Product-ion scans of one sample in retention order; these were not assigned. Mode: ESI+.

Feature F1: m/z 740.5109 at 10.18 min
MZ: 81.0321 175.1361 189.0065 202.9433 255.0404 261.1245 262.9773 311.7054 364.9165 397.9336 460.3008 505.3352 510.9778 519.2442 569.3620 629.3372 675.0931 719.9581 724.7565 734.7380 736.7381 736.9977 737.7910 738.0099 738.1747 738.2536 738.5165 738.6444 738.7603 739.0081 740.5049
Intensity: 5 5 5 5 6 6 5 6 5 8 4 4 4 4 7 6 5 6 5 7 5 7 5 5 7 7 12 5 9 31 100

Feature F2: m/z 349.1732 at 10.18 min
MZ: 132.9865 183.2133 203.0453 228.1382 263.1313 265.0855 281.1747 291.1556 295.1516 345.9713 347.1825
Intensity: 30 23 28 42 19 23 20 19 31 24 100

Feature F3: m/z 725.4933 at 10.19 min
MZ: 175.1296 191.1269 215.1477 225.1081 235.8328 244.1616 264.1961 311.8696 344.8969 345.9929 375.9239 409.2662 482.0906 498.0574 532.6918 554.3572 554.8688 598.4280 621.4126 641.4426 663.4569 677.1448 685.3002 685.4354 686.4343 687.4468 705.9617 720.8593 722.2244 723.2860 723.4966 723.6971 723.7438 725.4976
Intensity: 8 7 6 6 6 17 9 6 6 6 7 7 7 6 6 6 12 8 6 6 10 7 6 73 35 13 6 9 6 8 15 12 6 100

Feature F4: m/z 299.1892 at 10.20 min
MZ: 129.9893 134.9978 139.0394 247.8726 254.1763 256.0584 283.0513 297.1610
Intensity: 76 78 84 49 100 51 51 78

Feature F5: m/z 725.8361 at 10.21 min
MZ: 201.0165 247.8329 295.1397 326.9764 328.1782 330.2096 351.2118 380.7455 413.4814 438.2769 459.0247 485.3133 631.6422 663.4361 663.4662 666.7863 685.0560 685.4370 686.4404 687.4583 701.5046 705.7896 709.7269 720.6339 722.4617 723.2914 723.3336 723.4881 723.9808 724.0932 724.2438 725.8289
Intensity: 6 10 5 10 6 6 7 5 6 6 5 6 6 6 9 6 7 81 35 12 6 6 6 6 15 6 6 14 19 5 16 100

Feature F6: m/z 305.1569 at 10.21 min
MZ: 104.0078 113.0606 252.9042 262.8988 263.0877 280.9048 303.1377 303.2210 305.1577
Intensity: 3 2 2 2 3 2 13 3 100

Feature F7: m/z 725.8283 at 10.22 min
MZ: 87.0452 166.1249 169.0489 225.1543 273.1719 305.8624 364.2506 408.2718 496.3409 536.9484 554.3552 632.4423 653.1765 663.4556 685.4341 686.4462 687.4443 708.2042 709.4649 710.1057 722.4341 722.4966 722.8191 723.0907 723.2929 723.3597 723.4948 723.6965 723.7401 723.9098 724.0018 724.2377 725.8295
Intensity: 4 4 4 4 3 7 4 4 4 4 5 4 4 6 42 17 9 4 4 4 4 4 7 4 4 4 7 5 7 4 14 15 100

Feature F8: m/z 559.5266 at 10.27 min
MZ: 192.0789 211.1706 223.0999 225.9289 244.0896 250.9689 259.1158 266.8007 280.9648 289.2420 294.1288 295.0683 298.9947 331.1755 368.3228 371.1003 418.0483 428.2198 489.1312 492.1311 511.4043 513.3457 525.9059 526.3159 534.0005 537.0956 539.1821 557.2662 557.4235 559.5185
Intensity: 6 6 5 4 5 5 5 4 5 4 4 5 8 4 7 6 4 5 5 5 9 6 5 8 6 5 4 5 5 100

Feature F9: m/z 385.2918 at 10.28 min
MZ: 83.0865 119.0870 185.1328 219.0255 250.9706 255.1249 256.1245 267.1105 317.1654 318.9908 338.9531 339.3493 364.9791 372.8125 383.2758 383.3202 385.2927
Intensity: 6 3 5 4 4 3 3 5 5 4 4 4 4 4 16 4 100

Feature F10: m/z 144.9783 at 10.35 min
MZ: 121.9655 131.9626
Intensity: 100 13

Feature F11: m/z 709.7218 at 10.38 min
MZ: 87.0320 135.0041 183.0205 267.1585 326.8654 355.2439 361.2408 363.9317 386.9020 404.7628 409.2701 425.3170 427.3626 474.6799 497.8176 531.3062 560.5089 674.2390 698.9063 698.9947 700.4758 703.5632 705.4219 705.9819 706.1495 706.4717 707.2880 707.4830 708.0125 709.7321
Intensity: 8 8 8 7 7 9 8 8 8 7 9 7 11 15 8 10 9 9 9 12 10 12 10 8 11 7 7 16 7 100

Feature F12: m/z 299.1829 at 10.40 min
MZ: 80.9469 85.9961 120.9883 132.9913 159.9998 200.1628 213.1345 216.1260 252.9074 253.1712 255.0651 269.7130 285.0706 297.1319 297.2439 299.1829
Intensity: 6 7 7 11 5 10 9 7 6 6 5 6 5 12 10 100

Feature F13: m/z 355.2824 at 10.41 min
MZ: 147.0999 172.1148 172.9736 173.0713 184.9796 190.9872 228.9221 241.0438 248.0910 253.9714 299.1665 331.0364 339.1745 353.1605 353.3515 355.2814
Intensity: 4 3 3 3 3 3 4 4 3 3 3 3 6 4 12 100

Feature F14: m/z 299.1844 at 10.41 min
MZ: 129.9899 132.0041 162.9974 173.0768 197.1023 211.0067 221.0614 221.1203 229.1493 236.8912 253.1733 283.1782 297.1162 297.1735 297.2350 299.1864
Intensity: 8 6 6 7 6 7 7 5 7 7 5 11 6 9 7 100

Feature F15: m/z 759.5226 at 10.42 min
MZ: 101.0723 193.0956 225.1094 237.1125 245.0005 265.1093 280.0952 295.2202 319.2345 375.1511 428.0786 447.0706 467.3235 468.9449 499.3536 504.3151 531.4015 565.1391 570.9030 576.8741 593.0713 612.4163 652.9901 679.4704 687.5057 731.7567 739.5018 741.7256 756.4554 756.9340 757.5092 757.5978 757.8655 759.5163
Intensity: 7 9 6 7 6 7 9 10 6 6 7 9 7 9 7 6 11 8 6 6 7 6 7 9 8 10 9 6 7 10 10 10 16 100

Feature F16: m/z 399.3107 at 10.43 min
MZ: 83.0300 123.0442 168.1078 176.9870 179.9721 190.9024 211.0905 212.8625 219.0424 231.1031 238.9248 247.9061 247.9373 272.9042 290.9157 296.2451 303.9656 311.1473 328.9769 360.1299 361.1541 371.2385 387.0165 396.6549 397.1266 397.1885 397.2915 399.3084
Intensity: 2 2 3 2 2 2 3 2 3 2 2 2 3 2 2 2 2 2 3 2 2 3 2 2 3 5 12 100

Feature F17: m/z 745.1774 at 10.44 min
MZ: 109.0773 117.0910 128.9881 136.9750 185.1117 195.0775 215.1421 296.2680 307.7286 344.9890 353.1887 383.1462 390.2567 401.8733 415.2790 438.8028 501.2916 560.5195 584.0584 612.4014 629.5729 647.4483 648.1033 659.1333 719.5601 725.7689 726.2264 726.4980 742.0217 742.2237 742.5653 742.7711 743.2607 743.4099 743.5093 745.1779
Intensity: 8 8 9 9 10 12 9 14 11 9 8 8 10 14 10 8 9 9 10 10 8 10 12 13 8 12 9 11 21 13 10 16 21 9 9 100

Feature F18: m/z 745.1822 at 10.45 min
MZ: 99.0765 117.0899 167.0670 217.0498 278.1769 325.2042 352.9740 383.2685 409.2594 437.2762 454.9638 460.9775 510.8072 514.3551 525.3823 590.1219 595.0136 671.8898 697.3881 706.2666 725.8375 734.6851 741.6585 742.3962 742.4780 742.7604 742.9582 743.0010 743.2430 743.3769 743.5117 745.1782
Intensity: 12 11 9 9 11 9 9 10 10 9 11 13 10 10 9 11 13 13 11 16 9 10 17 12 15 14 10 9 11 10 16 100

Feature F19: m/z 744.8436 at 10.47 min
MZ: 175.1348 195.8002 206.1336 282.9708 336.9803 351.7298 428.2594 429.1114 477.8177 525.3784 583.4006 612.8834 612.9224 701.9922 706.7106 728.6724 730.7159 736.3726 740.8356 741.4971 742.5145 742.6173 742.6826 742.7521 743.1718 743.2999 744.8429
Intensity: 7 11 9 8 12 9 8 9 8 10 8 8 8 8 9 11 17 10 8 14 27 12 9 7 10 16 100

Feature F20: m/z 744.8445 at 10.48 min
MZ: 87.0397 176.1262 197.0741 233.1762 247.8298 253.8400 289.0035 370.2325 377.0031 390.6622 408.2513 448.5025 473.9779 576.3555 584.3638 593.4275 703.4279 738.4896 739.5894 741.2902 741.7507 741.8945 742.7618 743.1780 743.2612 744.8406
Intensity: 8 8 8 8 7 7 7 7 6 9 6 13 7 10 10 8 9 7 8 8 11 10 9 10 13 100

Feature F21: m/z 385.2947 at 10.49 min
MZ: 90.9762 123.0464 157.0257 183.0586 196.0820 202.9636 213.0406 217.0620 239.1213 316.9541 317.2005 337.1681 341.2269 346.2714 346.9902 361.8318 383.2729 385.2934
Intensity: 3 4 3 3 3 4 6 3 4 4 3 3 3 4 3 4 12 100

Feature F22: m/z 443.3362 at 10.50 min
MZ: 98.9860 101.0737 115.9700 123.0807 158.9649 249.0757 273.1998 292.1531 296.1554 307.0139 311.2054 319.1178 332.8049 340.8868 377.9682 394.9464 441.2690 441.3174 441.4176 443.3355
Intensity: 10 12 10 6 6 5 6 5 8 5 5 10 5 9 7 6 9 27 6 100
